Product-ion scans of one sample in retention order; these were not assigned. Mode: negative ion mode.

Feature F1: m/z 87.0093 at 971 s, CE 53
51.2144 16
52.2738 16
61.7106 21
87.0094 100

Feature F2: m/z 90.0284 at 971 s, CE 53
60.3571 5
61.9083 4
74.0682 5
74.4699 6
78.6999 4
90.0284 100

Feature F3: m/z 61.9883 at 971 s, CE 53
61.9883 100

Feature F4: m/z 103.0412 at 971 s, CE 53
57.0344 56
59.0137 100
73.0297 29
103.0413 72

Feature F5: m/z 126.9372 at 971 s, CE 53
52.1239 13
82.6743 16
82.9465 100

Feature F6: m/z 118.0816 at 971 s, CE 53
74.0251 46
90.1147 20
112.9896 21
118.0819 100

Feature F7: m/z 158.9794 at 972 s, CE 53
52.0564 28
102.9899 100
112.0116 34
120.0808 30
130.9848 97

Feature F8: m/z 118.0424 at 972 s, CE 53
72.0091 42
74.0247 54
86.0459 48
118.0426 100

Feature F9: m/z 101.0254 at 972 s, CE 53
59.0136 71
63.3420 58
73.0296 100
75.6402 54
81.0554 57
90.6426 70
96.4955 56

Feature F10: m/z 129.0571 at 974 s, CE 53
84.9438 100
106.8555 47
120.9976 31
129.0574 33

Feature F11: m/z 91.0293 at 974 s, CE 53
54.0244 31
54.4862 31
58.5246 30
60.1300 35
63.2470 30
73.2744 32
85.7055 34
86.3801 43
91.0295 100

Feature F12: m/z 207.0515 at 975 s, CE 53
57.9322 84
70.9159 78
75.4913 76
84.5608 77
133.6161 83
164.6434 100
189.5780 88

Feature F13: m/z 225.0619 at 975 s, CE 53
103.0529 94
140.9252 88
179.8430 86
193.9129 100
210.8439 99

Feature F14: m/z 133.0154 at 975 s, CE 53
51.7170 39
54.7700 37
58.9442 48
66.8710 41
70.7987 38
71.0141 100
71.2518 36
71.6618 40
77.0473 50
87.7190 51
95.8328 46

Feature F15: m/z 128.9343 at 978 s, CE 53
60.0523 75
84.9437 100

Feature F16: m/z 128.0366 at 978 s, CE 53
70.9347 34
128.0367 100

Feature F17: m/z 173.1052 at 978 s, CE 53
57.9788 8
100.0054 10
107.9583 10
131.0839 100
154.9489 29

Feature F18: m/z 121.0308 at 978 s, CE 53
104.2633 17
105.1604 20
113.6362 19
121.0313 100

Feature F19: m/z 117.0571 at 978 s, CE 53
71.0500 31
73.0297 57
99.9268 100
117.0580 42

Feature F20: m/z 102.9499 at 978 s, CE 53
57.0344 50
59.0137 100
73.0297 55
74.9116 31
87.9259 30
88.0151 25
91.9765 33

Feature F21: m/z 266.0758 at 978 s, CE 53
93.0471 55
95.9162 57
154.0633 100
225.9044 57

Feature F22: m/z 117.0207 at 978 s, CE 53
73.0296 42
99.8201 25
99.9269 100

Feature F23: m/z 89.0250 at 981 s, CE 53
71.0139 3
87.0096 2
89.0252 100

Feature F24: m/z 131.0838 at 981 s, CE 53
79.9618 9
85.0658 14
91.9738 13
113.8546 10
131.0840 100

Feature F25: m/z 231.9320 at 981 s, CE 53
50.2045 81
51.6680 74
56.3221 74
78.1004 96
107.0464 100
117.1915 90
130.4796 99
178.9514 94
210.6537 95

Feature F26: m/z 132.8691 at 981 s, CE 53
50.6997 27
58.5122 31
60.8183 33
66.1900 28
84.7986 32
96.2649 36
102.8511 40
111.6598 33
132.8690 100

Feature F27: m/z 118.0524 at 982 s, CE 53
54.3139 44
59.6815 46
65.3787 48
67.9948 55
74.0251 100
91.9786 68
94.2822 58

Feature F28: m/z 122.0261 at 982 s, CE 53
70.2533 39
83.1848 51
94.0309 59
107.2525 46
122.0264 100

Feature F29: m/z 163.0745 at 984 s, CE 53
71.0456 12
72.0344 28
86.0462 16
87.0544 19
100.0578 100
115.8999 17
118.0818 18
145.0508 18
163.0747 97

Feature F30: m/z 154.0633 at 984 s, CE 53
60.0498 47
65.0437 61
93.0460 61
94.0505 100

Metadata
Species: Rattus norvegicus
Instrument: Thermo Q Exactive Orbitrap
Material: serum
Health: control (group housed)
Time: 3 weeks treatment
Treatment: vehicle (saline)
Sample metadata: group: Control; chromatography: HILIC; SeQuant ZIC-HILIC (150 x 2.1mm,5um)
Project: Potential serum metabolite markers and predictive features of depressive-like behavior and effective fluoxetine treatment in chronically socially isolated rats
